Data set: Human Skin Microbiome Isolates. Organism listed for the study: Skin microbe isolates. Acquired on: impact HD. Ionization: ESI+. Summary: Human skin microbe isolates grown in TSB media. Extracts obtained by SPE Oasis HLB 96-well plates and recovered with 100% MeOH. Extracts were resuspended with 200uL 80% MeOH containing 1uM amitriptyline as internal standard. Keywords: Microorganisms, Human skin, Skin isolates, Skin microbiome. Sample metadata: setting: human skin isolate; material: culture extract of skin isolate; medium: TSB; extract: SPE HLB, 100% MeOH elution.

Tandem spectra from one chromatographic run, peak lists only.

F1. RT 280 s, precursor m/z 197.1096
mz_values: [154.0512, 98.0303, 124.0862, 70.0321, 197.1088, 169.1115, 153.0437, 141.1144, 72.0471, 100.0472, 180.0831, 111.9988, 155.0556, 195.0947]
intensity_values: [100, 65, 57, 50, 38, 30, 16, 14, 14, 12, 9, 8, 8, 8]

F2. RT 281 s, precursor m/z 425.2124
mz_values: [266.1148, 267.1188, 185.0512, 213.0481, 248.1035, 130.9760, 148.9888, 167.0398, 280.1324, 167.0018, 195.0374, 214.0495, 186.0551, 294.1101]
intensity_values: [100, 24, 21, 21, 14, 12, 10, 10, 10, 5, 4, 4, 3, 3]

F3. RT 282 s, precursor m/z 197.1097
mz_values: [154.0508, 98.0304, 70.0318, 124.0857, 197.1105, 169.1122, 153.0429, 105.0056, 72.0473, 141.1160, 100.0464, 155.0547, 98.9462, 119.0233]
intensity_values: [100, 86, 65, 64, 35, 30, 22, 22, 20, 16, 15, 14, 13, 9]

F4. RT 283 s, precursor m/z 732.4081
mz_values: [644.0118, 622.0293, 377.0078, 115.0582, 86.0650, 226.1004, 356.2712, 130.9760, 136.0511, 171.0534, 148.9876, 227.0892, 384.2708, 437.1975]
intensity_values: [100, 39, 20, 20, 18, 18, 17, 16, 14, 12, 11, 11, 10, 9]

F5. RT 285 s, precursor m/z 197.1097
mz_values: [154.0501, 98.0305, 124.0863, 70.0312, 197.1092, 169.1111, 153.0449, 141.1141, 119.0233, 105.0051, 72.0482, 91.0247, 100.0478, 126.0526]
intensity_values: [100, 74, 64, 52, 39, 25, 24, 13, 13, 12, 11, 11, 10, 7]

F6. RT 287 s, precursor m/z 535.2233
mz_values: [461.1834, 462.1862, 479.1952, 405.1567, 423.1681, 443.1704, 480.2006, 129.0769, 263.1239, 533.3772, 406.1559, 463.1835, 444.1754, 86.0657]
intensity_values: [100, 31, 27, 27, 23, 22, 10, 9, 8, 8, 7, 7, 7, 6]

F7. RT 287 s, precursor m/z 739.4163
mz_values: [644.0089, 226.1023, 136.0509, 115.0602, 645.0165, 263.1267, 737.5048, 102.0255, 198.1059, 622.0204, 70.0320, 389.1694, 150.9867, 244.1202]
intensity_values: [100, 22, 19, 19, 19, 13, 12, 11, 10, 9, 8, 8, 7, 7]

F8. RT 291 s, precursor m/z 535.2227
mz_values: [461.1820, 443.1715, 462.1849, 479.1955, 405.1558, 423.1666, 533.3752, 280.1304, 129.0763, 463.1862, 444.1767, 120.0554, 480.2018, 84.0484]
intensity_values: [100, 31, 27, 22, 17, 13, 13, 9, 7, 7, 6, 6, 6, 6]

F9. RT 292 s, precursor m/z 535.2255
mz_values: [461.1844, 462.1890, 479.1937, 443.1727, 405.1563, 533.3782, 423.1653, 70.0321, 280.1299, 263.1240, 367.1347, 217.1146, 226.1372, 129.0764]
intensity_values: [100, 29, 24, 21, 19, 19, 16, 15, 15, 12, 11, 10, 9, 8]

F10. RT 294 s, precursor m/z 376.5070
mz_values: [255.2172, 130.9770, 148.9891, 223.0306, 320.2446, 211.1254, 167.0010, 318.2277, 374.3180, 256.2199, 154.9874, 98.9543, 358.1873, 120.0537]
intensity_values: [100, 25, 23, 22, 18, 11, 11, 10, 9, 8, 5, 5, 5, 4]

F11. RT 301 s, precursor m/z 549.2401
mz_values: [475.2010, 476.2056, 457.1924, 547.3607, 419.1713, 229.1411, 493.2097, 414.2274, 437.1822, 211.1226, 458.2004, 494.2143, 70.0321, 130.9760]
intensity_values: [100, 30, 26, 25, 18, 18, 17, 15, 14, 14, 13, 12, 11, 10]

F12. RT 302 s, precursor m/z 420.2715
mz_values: [130.9766, 179.0165, 148.9891, 167.0003, 312.2425, 112.9636, 98.9462, 122.0026, 119.9841, 211.1269, 196.0451, 393.9642, 106.9878, 82.9516]
intensity_values: [100, 97, 84, 34, 31, 25, 17, 16, 15, 15, 14, 14, 14, 13]

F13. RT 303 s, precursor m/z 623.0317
mz_values: [540.0036, 623.0313, 477.9847, 558.0137, 475.9895, 393.9642, 455.9826, 413.9710, 415.9660, 331.9439, 351.9509, 541.0064, 289.9312, 457.9794]
intensity_values: [100, 83, 37, 33, 24, 24, 19, 15, 15, 13, 10, 9, 7, 6]

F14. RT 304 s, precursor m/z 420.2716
mz_values: [130.9762, 179.0160, 148.9892, 167.0007, 196.0456, 312.2401, 211.1275, 98.9467, 112.9647, 360.2425, 344.2123, 353.9446, 393.9638, 119.9853]
intensity_values: [100, 63, 61, 35, 34, 24, 23, 19, 16, 14, 12, 12, 12, 11]

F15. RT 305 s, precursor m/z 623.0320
mz_values: [540.0040, 623.0317, 477.9855, 558.0151, 393.9633, 475.9899, 455.9829, 415.9660, 413.9711, 331.9443, 351.9514, 541.0062, 289.9311, 457.9788]
intensity_values: [100, 81, 40, 33, 25, 24, 19, 15, 15, 14, 9, 9, 8, 7]

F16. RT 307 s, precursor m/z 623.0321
mz_values: [540.0037, 623.0314, 477.9849, 558.0148, 393.9635, 475.9893, 455.9824, 413.9702, 415.9660, 331.9438, 351.9505, 541.0060, 289.9306, 457.9786]
intensity_values: [100, 95, 40, 33, 24, 23, 21, 16, 14, 13, 10, 10, 8, 6]

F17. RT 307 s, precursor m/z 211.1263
mz_values: [154.0508, 98.0316, 211.1264, 138.1027, 70.0325, 114.0641, 183.1296, 86.0659, 155.1300, 127.0603, 153.0432, 92.9889, 166.0987, 72.0098]
intensity_values: [100, 90, 75, 66, 56, 37, 36, 33, 22, 21, 13, 10, 8, 7]

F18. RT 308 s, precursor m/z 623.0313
mz_values: [540.0035, 623.0315, 477.9854, 558.0139, 393.9632, 475.9896, 455.9825, 413.9706, 415.9666, 331.9445, 351.9510, 541.0068, 289.9309, 457.9787]
intensity_values: [100, 87, 40, 35, 26, 25, 20, 16, 15, 13, 11, 9, 8, 6]

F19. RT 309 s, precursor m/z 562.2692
mz_values: [283.2509, 284.2530, 148.9882, 489.2137, 263.1245, 130.9765, 171.0540, 539.9956, 244.0722, 285.2555, 120.0554, 482.3073, 278.1687, 245.1012]
intensity_values: [100, 25, 7, 5, 5, 4, 4, 3, 3, 3, 3, 3, 2, 2]

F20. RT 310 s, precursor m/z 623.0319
mz_values: [540.0037, 623.0317, 477.9854, 558.0150, 393.9633, 475.9900, 455.9832, 413.9713, 415.9664, 331.9441, 541.0059, 351.9512, 289.9311, 457.9797]
intensity_values: [100, 78, 38, 33, 25, 23, 19, 14, 13, 12, 9, 9, 7, 6]

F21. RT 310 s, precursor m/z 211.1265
mz_values: [154.0510, 211.1259, 98.0310, 138.1033, 70.0318, 114.0642, 183.1289, 86.0659, 155.1306, 153.0426, 92.9908, 127.0618, 194.0960, 125.0443]
intensity_values: [100, 96, 87, 73, 70, 49, 34, 28, 22, 14, 13, 12, 11, 11]

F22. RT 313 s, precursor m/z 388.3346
mz_values: [283.2508, 132.0783, 284.2530, 388.3359, 114.0626, 130.9768, 167.0021, 148.9899, 150.0900, 88.0469, 191.0062]
intensity_values: [100, 77, 23, 18, 11, 11, 10, 8, 7, 6, 5]

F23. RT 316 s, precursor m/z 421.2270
mz_values: [130.9775, 362.2587, 148.9902, 363.2634, 98.9466, 211.1250, 167.0038, 415.9632, 413.9634, 393.9707, 373.9500, 112.9625, 100.9641, 371.9648]
intensity_values: [100, 99, 78, 47, 34, 27, 26, 22, 21, 20, 17, 15, 14, 14]

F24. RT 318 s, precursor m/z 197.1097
mz_values: [154.0513, 98.0315, 70.0315, 124.0857, 197.1094, 169.1128, 72.0478, 153.0426, 141.1144, 100.0452, 155.0552, 180.0767, 195.0945, 148.9895]
intensity_values: [100, 57, 53, 46, 31, 30, 25, 24, 12, 12, 11, 7, 5, 5]

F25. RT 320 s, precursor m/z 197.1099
mz_values: [154.0505, 98.0313, 70.0318, 197.1089, 124.0853, 153.0428, 141.1128, 72.0471, 100.0452, 169.1125, 137.0459, 126.0520, 122.0558, 111.9998]
intensity_values: [100, 63, 54, 40, 28, 25, 15, 15, 13, 13, 9, 7, 7, 6]

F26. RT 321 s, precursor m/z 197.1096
mz_values: [154.0506, 98.0307, 124.0860, 70.0316, 169.1121, 197.1081, 153.0425, 72.0483, 141.1155, 155.0516, 111.9990, 137.0478, 152.0842, 180.0820]
intensity_values: [100, 56, 55, 52, 27, 26, 19, 16, 13, 6, 5, 5, 5, 4]

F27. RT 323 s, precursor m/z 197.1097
mz_values: [154.0509, 98.0309, 70.0321, 124.0863, 197.1096, 153.0438, 169.1115, 72.0479, 100.0463, 141.1137, 111.9980, 180.0818, 91.0246, 126.0161]
intensity_values: [100, 50, 46, 31, 28, 20, 15, 15, 13, 10, 7, 5, 5, 4]

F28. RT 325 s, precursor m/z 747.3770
mz_values: [747.3754, 195.0676, 603.5381, 353.1465, 489.2790, 227.0817]
intensity_values: [100, 6, 6, 5, 5, 4]

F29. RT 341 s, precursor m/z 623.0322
mz_values: [540.0039, 623.0316, 477.9860, 558.0140, 475.9891, 393.9636, 455.9827, 413.9704, 331.9450, 415.9672, 541.0065, 351.9506, 289.9310, 457.9787]
intensity_values: [100, 82, 38, 32, 24, 24, 21, 14, 12, 11, 10, 8, 8, 7]

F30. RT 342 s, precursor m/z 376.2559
mz_values: [145.0781, 119.0591, 159.0939, 117.0435, 131.0618, 86.0288, 146.0809, 120.0620, 160.0976, 376.2560, 157.0790, 171.0928, 143.0618, 133.0739]
intensity_values: [100, 70, 44, 31, 20, 16, 14, 9, 9, 8, 6, 4, 4, 3]

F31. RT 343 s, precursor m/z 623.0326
mz_values: [540.0037, 623.0314, 477.9866, 558.0141, 393.9635, 475.9893, 455.9832, 415.9662, 413.9702, 331.9439, 541.0049, 351.9520, 289.9319, 457.9794]
intensity_values: [100, 82, 38, 33, 25, 24, 20, 17, 16, 14, 10, 9, 6, 6]

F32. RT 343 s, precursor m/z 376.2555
mz_values: [145.0781, 159.0938, 119.0588, 117.0426, 86.0285, 131.0601, 146.0812, 120.0605, 118.0482, 157.0780, 185.1128, 160.0973, 130.9750, 115.0269]
intensity_values: [100, 53, 47, 21, 20, 18, 14, 10, 7, 7, 6, 5, 4, 3]

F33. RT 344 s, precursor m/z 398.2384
mz_values: [398.2383, 110.0435, 340.3530]
intensity_values: [100, 5, 4]

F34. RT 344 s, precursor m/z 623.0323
mz_values: [540.0039, 623.0319, 477.9850, 558.0155, 393.9638, 475.9905, 455.9822, 413.9712, 415.9666, 331.9438, 351.9510, 541.0068, 289.9311, 457.9795]
intensity_values: [100, 76, 37, 29, 22, 21, 20, 14, 13, 12, 10, 9, 9, 6]

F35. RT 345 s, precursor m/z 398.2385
mz_values: [398.2370]
intensity_values: [100]

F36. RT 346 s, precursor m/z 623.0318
mz_values: [540.0037, 623.0311, 477.9856, 558.0141, 393.9637, 475.9899, 455.9828, 413.9706, 415.9653, 331.9445, 541.0071, 351.9510, 289.9308, 457.9785]
intensity_values: [100, 81, 36, 30, 23, 23, 20, 15, 14, 13, 10, 9, 7, 7]

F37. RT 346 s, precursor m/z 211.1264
mz_values: [98.0303, 211.1253, 138.1030, 154.0517, 70.0324, 183.1279, 86.0648, 114.0642, 155.1330, 111.9996, 150.0403, 110.0317, 166.1032, 153.0427]
intensity_values: [100, 70, 68, 60, 58, 33, 26, 19, 13, 11, 10, 10, 10, 9]

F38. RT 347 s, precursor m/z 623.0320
mz_values: [540.0039, 623.0323, 477.9860, 558.0155, 475.9895, 393.9635, 455.9827, 413.9703, 415.9664, 331.9439, 351.9531, 541.0060, 457.9798, 289.9316]
intensity_values: [100, 83, 38, 32, 24, 22, 21, 16, 15, 13, 10, 9, 7, 7]

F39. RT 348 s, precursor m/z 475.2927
mz_values: [251.0323, 307.0976, 363.1631, 308.1021, 252.0354, 364.1663, 147.0950, 269.0443, 419.2322, 325.1111, 253.0365, 309.1060]
intensity_values: [100, 80, 64, 19, 17, 13, 4, 3, 3, 3, 2, 2]

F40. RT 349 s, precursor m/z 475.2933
mz_values: [251.0318, 307.0972, 363.1635, 308.1018, 364.1680, 252.0356, 147.0929, 419.2286, 325.1080, 269.0445, 365.1681, 309.1029, 253.0365, 299.0463]
intensity_values: [100, 97, 60, 18, 17, 16, 5, 4, 3, 3, 3, 2, 2, 2]

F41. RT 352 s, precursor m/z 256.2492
mz_values: [256.2480, 88.0449, 102.0626, 116.0804, 155.0377, 195.0932, 130.0983, 167.0949, 200.1810]
intensity_values: [100, 12, 12, 4, 4, 3, 3, 2, 2]

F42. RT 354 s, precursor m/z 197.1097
mz_values: [154.0509, 98.0310, 70.0315, 124.0862, 197.1119, 169.1129, 153.0445, 126.0544, 100.0463, 141.1122, 72.0480, 149.0835, 155.0540, 137.0472]
intensity_values: [100, 73, 58, 47, 22, 20, 16, 15, 15, 11, 10, 10, 9, 9]

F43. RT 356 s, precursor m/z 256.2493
mz_values: [256.2487, 102.0620, 88.0452, 229.0443, 130.0977, 130.9762, 116.0813]
intensity_values: [100, 17, 11, 4, 3, 3, 3]

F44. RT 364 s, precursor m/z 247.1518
mz_values: [124.0607, 120.0549, 154.0511, 148.0636, 98.0306, 107.0322, 165.0908, 103.0256, 149.0663, 153.0445, 125.0576, 83.0288, 155.0552, 70.0328]
intensity_values: [100, 35, 32, 29, 14, 10, 10, 9, 7, 6, 5, 5, 5, 5]

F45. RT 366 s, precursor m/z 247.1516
mz_values: [124.0597, 120.0540, 154.0514, 98.0295, 107.0317, 165.0938, 172.0870, 103.0283, 125.0670, 149.0670, 148.0636]
intensity_values: [100, 36, 20, 11, 10, 7, 7, 7, 6, 6, 5]

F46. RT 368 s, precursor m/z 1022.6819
mz_values: [685.4518, 1022.6786, 686.4519, 441.2638, 469.3249, 582.4089, 227.1592, 356.2364, 338.2252, 451.3114, 909.5939, 328.1769, 564.3989, 554.3542]
intensity_values: [100, 86, 43, 42, 39, 31, 29, 25, 24, 23, 22, 20, 20, 17]

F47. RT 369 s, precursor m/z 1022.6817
mz_values: [685.4506, 1022.6823, 441.2632, 582.4097, 686.4526, 469.3224, 227.1577, 328.1781, 338.2227, 554.3500, 86.0660, 451.3107, 229.1025, 909.5925]
intensity_values: [100, 79, 33, 32, 31, 30, 25, 22, 22, 20, 17, 17, 16, 16]

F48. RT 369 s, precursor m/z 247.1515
mz_values: [124.0605, 120.0538, 154.0529, 148.0635, 98.0320, 165.0928, 125.0648, 107.0315]
intensity_values: [100, 28, 23, 18, 13, 12, 8, 5]

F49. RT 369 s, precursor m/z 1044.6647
mz_values: [1044.6628]
intensity_values: [100]

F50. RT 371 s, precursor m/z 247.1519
mz_values: [124.0609, 154.0509, 120.0542, 148.0618, 98.0308, 165.0930, 149.0624]
intensity_values: [100, 35, 32, 24, 10, 7, 4]

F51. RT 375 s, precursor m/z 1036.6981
mz_values: [685.4503, 1036.6962, 441.2659, 686.4539, 596.4275, 483.3384, 227.1598, 352.2394, 465.3266, 328.1765, 923.6132, 1018.6911, 554.3504, 370.2519]
intensity_values: [100, 91, 50, 40, 34, 26, 25, 23, 23, 20, 17, 16, 16, 16]

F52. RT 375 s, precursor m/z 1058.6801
mz_values: [1058.6794]
intensity_values: [100]

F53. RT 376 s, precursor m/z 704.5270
mz_values: [563.5020, 701.4814, 564.5049, 702.4838, 565.5118, 109.0724, 95.0566, 537.4880, 294.2666, 97.0718, 83.0529, 239.2197, 151.1288, 197.0545]
intensity_values: [100, 79, 50, 31, 10, 8, 7, 7, 6, 5, 4, 4, 4, 4]

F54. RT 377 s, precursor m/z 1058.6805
mz_values: [1058.6809]
intensity_values: [100]

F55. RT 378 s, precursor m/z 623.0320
mz_values: [540.0038, 623.0312, 477.9859, 558.0150, 475.9888, 393.9636, 455.9829, 413.9715, 415.9665, 331.9439, 351.9508, 541.0062, 289.9310, 457.9781]
intensity_values: [100, 82, 38, 32, 23, 21, 20, 16, 15, 12, 10, 9, 8, 6]

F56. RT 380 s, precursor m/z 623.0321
mz_values: [540.0036, 623.0322, 477.9853, 558.0150, 393.9633, 475.9897, 455.9827, 413.9706, 415.9663, 331.9443, 351.9517, 541.0067, 289.9305, 457.9773]
intensity_values: [100, 92, 41, 35, 25, 24, 22, 15, 15, 14, 9, 9, 8, 8]

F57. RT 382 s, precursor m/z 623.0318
mz_values: [540.0038, 623.0322, 477.9852, 558.0143, 475.9894, 393.9631, 455.9833, 413.9703, 415.9664, 331.9436, 541.0069, 351.9505, 289.9301, 457.9803]
intensity_values: [100, 89, 37, 32, 24, 24, 21, 14, 13, 12, 11, 9, 8, 7]

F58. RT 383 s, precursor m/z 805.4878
mz_values: [283.0059, 523.4691, 805.4891, 524.4721, 284.0102, 264.9950, 203.0343, 285.0115]
intensity_values: [100, 21, 12, 9, 9, 3, 2, 2]

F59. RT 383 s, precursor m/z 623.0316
mz_values: [540.0040, 623.0312, 477.9849, 558.0146, 393.9630, 475.9895, 455.9832, 413.9706, 415.9666, 331.9437, 289.9314, 351.9521, 541.0063, 457.9780]
intensity_values: [100, 86, 39, 35, 24, 24, 20, 15, 15, 12, 10, 9, 9, 6]

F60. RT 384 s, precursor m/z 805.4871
mz_values: [283.0063, 523.4687, 805.4854, 524.4728, 284.0095, 545.4498, 285.0162]
intensity_values: [100, 21, 15, 8, 6, 3, 2]

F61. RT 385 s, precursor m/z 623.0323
mz_values: [540.0035, 623.0316, 477.9855, 558.0153, 393.9634, 475.9897, 455.9824, 415.9658, 413.9709, 331.9445, 541.0061, 289.9318, 351.9518, 457.9809]
intensity_values: [100, 88, 38, 33, 26, 23, 20, 15, 15, 14, 9, 9, 9, 6]

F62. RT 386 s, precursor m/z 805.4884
mz_values: [283.0060, 523.4700, 805.4876, 524.4750, 284.0087, 545.4532, 301.0182, 525.4776, 264.9938, 285.0098, 401.1957]
intensity_values: [100, 22, 14, 8, 7, 4, 3, 2, 2, 2, 2]

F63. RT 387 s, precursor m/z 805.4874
mz_values: [283.0062, 523.4688, 805.4896, 524.4742, 284.0092, 545.4553]
intensity_values: [100, 22, 13, 9, 8, 3]

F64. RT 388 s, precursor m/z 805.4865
mz_values: [283.0060, 523.4693, 805.4869, 284.0111, 524.4726, 264.9956, 545.4554, 285.0104, 301.0165]
intensity_values: [100, 21, 15, 8, 7, 3, 3, 3, 2]

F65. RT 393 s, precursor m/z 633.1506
mz_values: [633.1506, 357.0579, 356.0614, 223.0457, 284.9978, 301.0524, 286.9973, 225.0394, 355.0591, 224.0474, 300.0482, 361.0174, 227.0220, 359.0200]
intensity_values: [100, 25, 14, 11, 10, 10, 9, 9, 8, 8, 6, 6, 5, 5]

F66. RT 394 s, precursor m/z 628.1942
mz_values: [355.0617, 299.0503, 223.0468, 284.9975, 225.0272, 356.0609, 359.0195, 357.0597, 371.0907, 300.0511, 224.0477, 281.0388, 285.9975, 341.0081]
intensity_values: [100, 57, 50, 49, 34, 33, 28, 22, 19, 15, 14, 14, 13, 13]

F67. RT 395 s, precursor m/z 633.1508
mz_values: [633.1505, 357.0604, 355.0615, 223.0462, 299.0499, 286.9956, 356.0587, 225.0279, 284.9994, 300.0490, 224.0483, 301.0476, 302.0472, 73.0144]
intensity_values: [100, 31, 15, 15, 13, 12, 11, 11, 10, 8, 7, 7, 6, 6]

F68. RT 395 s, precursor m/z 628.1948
mz_values: [355.0602, 223.0458, 299.0508, 356.0615, 284.9973, 359.0192, 225.0282, 357.0591, 625.0394, 300.0514, 266.9850, 285.9976, 167.0327, 371.0901]
intensity_values: [100, 55, 50, 47, 46, 31, 29, 25, 19, 18, 17, 17, 15, 14]

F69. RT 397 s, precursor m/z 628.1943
mz_values: [355.0601, 299.0487, 284.9974, 223.0481, 356.0635, 225.0275, 357.0589, 625.0411, 300.0507, 359.0208, 371.0932, 266.9838, 285.9962, 372.0946]
intensity_values: [100, 57, 53, 46, 35, 33, 28, 22, 19, 18, 17, 14, 12, 11]

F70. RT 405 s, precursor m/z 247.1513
mz_values: [124.0610, 148.0630, 120.0539, 154.0518, 165.0918, 107.0323, 189.0912, 98.0293, 125.0665, 149.0639, 83.0295, 181.0745]
intensity_values: [100, 31, 17, 9, 8, 7, 6, 5, 4, 3, 3, 3]

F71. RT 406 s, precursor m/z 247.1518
mz_values: [124.0610, 148.0637, 120.0542, 125.0632, 165.0925, 154.0504, 107.0322, 153.0434, 103.0271, 149.0637, 98.0311, 83.0316, 70.0318, 99.0324]
intensity_values: [100, 33, 18, 15, 13, 11, 10, 5, 4, 3, 2, 2, 2, 2]

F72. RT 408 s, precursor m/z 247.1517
mz_values: [124.0609, 148.0635, 120.0549, 125.0633, 165.0921, 154.0508, 107.0317, 83.0286, 172.0919, 70.0340, 65.9976, 155.0531, 98.0302]
intensity_values: [100, 29, 11, 10, 10, 8, 6, 6, 4, 3, 3, 2, 2]

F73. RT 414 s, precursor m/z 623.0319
mz_values: [540.0042, 623.0322, 477.9859, 558.0154, 393.9644, 475.9896, 455.9826, 413.9705, 415.9669, 331.9437, 351.9512, 541.0067, 457.9800, 289.9305]
intensity_values: [100, 80, 40, 35, 26, 22, 20, 15, 15, 12, 10, 9, 8, 7]

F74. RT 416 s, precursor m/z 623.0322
mz_values: [540.0042, 623.0319, 477.9863, 558.0156, 393.9642, 475.9898, 455.9834, 415.9666, 413.9705, 331.9440, 541.0064, 351.9517, 289.9312, 353.9460]
intensity_values: [100, 85, 38, 33, 24, 23, 19, 15, 15, 14, 10, 9, 7, 5]

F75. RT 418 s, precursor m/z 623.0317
mz_values: [540.0040, 623.0313, 477.9846, 558.0149, 475.9901, 393.9630, 455.9832, 413.9706, 415.9656, 331.9434, 541.0065, 351.9511, 289.9313, 457.9779]
intensity_values: [100, 84, 38, 31, 24, 23, 20, 16, 14, 13, 10, 10, 8, 7]

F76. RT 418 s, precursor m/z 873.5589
mz_values: [873.5596, 194.9838, 703.4530, 509.4541, 704.4628, 510.4593, 195.9864]
intensity_values: [100, 8, 3, 2, 2, 1, 1]

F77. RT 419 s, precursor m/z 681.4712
mz_values: [509.4536, 510.4571, 511.4581, 285.2292, 95.0559, 123.0919, 109.0735, 111.0885, 137.1075, 97.0726, 299.2444, 81.0377, 211.1888, 85.0687]
intensity_values: [100, 41, 7, 7, 7, 6, 6, 5, 5, 4, 4, 3, 3, 2]

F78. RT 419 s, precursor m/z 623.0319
mz_values: [540.0037, 623.0311, 477.9858, 558.0153, 475.9898, 393.9638, 455.9828, 413.9712, 331.9443, 415.9665, 351.9514, 541.0069, 289.9316, 457.9791]
intensity_values: [100, 82, 39, 33, 25, 22, 20, 14, 14, 13, 11, 11, 8, 6]

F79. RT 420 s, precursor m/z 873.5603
mz_values: [873.5593, 194.9845, 509.4606, 703.4504, 704.4576, 725.4269, 510.4524]
intensity_values: [100, 6, 2, 2, 2, 1, 1]

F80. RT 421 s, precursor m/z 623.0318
mz_values: [540.0035, 623.0314, 477.9858, 558.0157, 393.9633, 475.9894, 455.9824, 413.9702, 331.9444, 415.9669, 541.0071, 351.9510, 289.9320, 457.9785]
intensity_values: [100, 85, 40, 32, 26, 23, 22, 17, 15, 14, 10, 8, 7, 6]

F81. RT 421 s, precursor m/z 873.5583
mz_values: [873.5587, 194.9832, 703.4521, 509.4529, 704.4564, 510.4583, 725.4391, 726.4355, 370.2563, 532.4470, 109.0776, 401.2101, 387.2705]
intensity_values: [100, 20, 9, 5, 3, 3, 2, 1, 1, 1, 1, 1, 1]

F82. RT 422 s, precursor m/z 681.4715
mz_values: [509.4529, 510.4570, 299.2447, 511.4574, 109.0733, 95.0570, 285.2305, 123.0914, 211.1876, 137.1083, 85.0705, 81.0368, 111.0874, 97.0720]
intensity_values: [100, 44, 9, 8, 8, 8, 7, 5, 4, 4, 4, 4, 3, 3]

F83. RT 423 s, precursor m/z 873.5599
mz_values: [873.5607, 194.9838, 703.4526, 509.4514, 704.4563, 725.4327, 510.4529, 726.4528, 531.4297]
intensity_values: [100, 16, 7, 3, 2, 2, 2, 1, 1]

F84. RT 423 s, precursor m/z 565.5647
mz_values: [282.2667, 310.3001, 311.3005, 283.2695, 309.3151, 281.2819, 299.2935, 327.3264, 300.2964, 328.3315, 284.2790, 565.5683, 312.3141]
intensity_values: [100, 84, 29, 18, 17, 16, 16, 16, 8, 4, 4, 3, 3]

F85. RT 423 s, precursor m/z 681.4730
mz_values: [509.4531, 510.4573, 299.2464, 511.4620, 285.2287, 109.0730, 95.0567, 137.1074, 111.0893, 123.0896, 97.0720, 551.3271, 81.0391, 607.3917]
intensity_values: [100, 36, 11, 8, 7, 6, 5, 5, 5, 4, 4, 3, 3, 3]

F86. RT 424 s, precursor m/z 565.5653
mz_values: [282.2665, 310.2991, 281.2841, 283.2686, 311.3025, 327.3255, 299.2941, 309.3147, 312.3083, 565.5619, 328.3281, 300.2970, 284.2794]
intensity_values: [100, 80, 22, 21, 20, 19, 17, 16, 5, 5, 5, 4, 4]

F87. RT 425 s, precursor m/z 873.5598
mz_values: [873.5602, 194.9843, 703.4506, 509.4533, 704.4578, 725.4453, 510.4565, 726.4334, 607.3865, 531.4249]
intensity_values: [100, 31, 14, 7, 7, 5, 3, 3, 2, 2]

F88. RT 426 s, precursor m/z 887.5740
mz_values: [887.5748, 509.4610, 725.4379, 369.2527, 510.4654]
intensity_values: [100, 1, 1, 1, 1]

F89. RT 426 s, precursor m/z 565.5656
mz_values: [282.2661, 310.2998, 311.3026, 299.2953, 283.2693, 281.2820, 327.3281, 309.3137, 300.2948, 328.3282, 284.2826, 312.3123, 565.5596]
intensity_values: [100, 97, 28, 21, 19, 18, 18, 16, 5, 4, 2, 2, 2]

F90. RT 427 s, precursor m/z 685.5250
mz_values: [510.4588, 299.2479, 369.2535, 370.2582, 95.0561, 511.4646, 300.2542, 109.0000, 509.4489, 127.0126, 327.2398, 109.0721, 225.2053, 81.0381]
intensity_values: [100, 81, 76, 26, 25, 21, 20, 15, 15, 15, 14, 14, 13, 10]

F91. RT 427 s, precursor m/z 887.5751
mz_values: [887.5749, 509.4526, 725.4338, 369.2553]
intensity_values: [100, 1, 1, 1]
